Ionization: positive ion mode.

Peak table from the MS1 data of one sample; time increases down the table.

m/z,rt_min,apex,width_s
100.514,3.26,6.2e0,7
110.018,3.26,1.8e1,3
172.977,3.26,6.1e0,4
113.967,3.27,3.9e1,11
101.040,3.27,7.1e0,5
114.977,3.32,1.7e1,5
139.978,3.32,6.1e0,5
128.956,3.32,3.1e1,5
457.091,3.32,1.0e1,4
159.756,3.33,3.0e0,4
143.980,3.34,6.1e0,3
127.965,3.34,5.1e0,5
110.027,3.35,1.2e1,5
100.507,3.35,9.1e0,5
100.521,3.35,6.9e0,4
111.022,3.37,5.1e1,10
154.983,3.37,1.4e1,4
378.030,3.43,1.9e1,3
111.023,3.47,4.6e1,4
112.956,3.47,7.8e0,4
186.963,3.48,5.1e1,10
100.511,3.48,8.1e0,7
113.968,3.50,4.1e1,16
110.019,3.51,2.2e1,12
151.962,3.52,5.1e0,4
111.022,3.53,5.3e1,11
236.946,3.53,1.1e1,5
154.997,3.54,8.1e0,3
143.038,3.54,6.0e0,5
130.007,3.57,1.1e1,3
437.189,3.59,2.2e1,4
117.934,3.61,6.1e0,7
130.016,3.63,1.4e1,4
171.992,3.65,1.5e1,5
129.050,3.65,7.1e0,5
585.209,3.66,5.7e0,5
101.043,3.68,7.1e0,5
182.984,3.69,2.2e1,4
129.060,3.71,1.0e1,3
130.970,3.73,7.1e1,12
113.966,3.74,3.4e1,3
184.986,3.74,1.4e1,5
143.973,3.74,6.2e0,3
102.017,3.75,1.2e1,3
111.027,3.75,5.5e1,5
581.743,3.79,3.4e1,6
651.120,3.79,1.3e1,4
1185.284,3.80,7.8e1,3
1765.267,3.80,2.7e1,2
667.045,3.80,8.1e0,5
597.161,3.81,8.5e1,4
619.106,3.81,4.0e1,4
139.022,3.82,1.2e1,4
114.970,3.83,9.1e0,4
113.971,3.84,3.0e1,7
130.973,3.85,6.7e1,5
338.547,3.86,5.5e1,3
158.010,3.86,3.5e1,4
606.145,3.86,1.5e1,4
110.018,3.86,1.3e1,4
637.137,3.86,1.6e1,4
112.020,3.87,2.1e1,4
130.012,3.87,1.1e1,5
102.021,3.87,1.1e1,5
1147.271,3.89,1.6e1,3
113.966,3.90,2.3e1,5
233.090,3.92,1.0e2,3
209.158,3.92,8.2e1,4
129.043,3.92,1.0e1,4
143.964,3.97,8.1e0,5
186.968,3.97,5.1e1,5
395.086,3.97,2.3e1,2
145.924,3.98,9.2e0,4
141.963,4.00,4.9e1,11
112.021,4.02,2.1e1,4
128.953,4.04,2.7e1,5
597.135,4.06,1.3e1,5
577.122,4.06,9.1e0,3
666.150,4.07,1.3e1,5
1294.179,4.08,9.4e1,3
727.213,4.08,7.3e1,4
141.964,4.09,4.3e1,6
1151.274,4.16,1.0e2,2
548.116,4.16,1.5e1,4
603.102,4.17,3.2e1,4
901.183,4.19,2.5e1,3
112.018,4.19,2.2e1,5
375.127,4.21,7.3e1,4
110.022,4.22,2.0e1,11
172.003,4.25,1.4e1,7
635.187,4.25,8.1e0,5
333.118,4.25,1.9e1,2
141.962,4.28,4.7e1,3
184.986,4.28,1.4e1,6
149.963,4.33,9.1e0,5
151.048,4.33,7.1e0,6
128.957,4.35,3.4e1,4
100.511,4.35,1.1e1,6
111.980,4.35,9.4e0,5
111.524,4.35,9.1e0,7
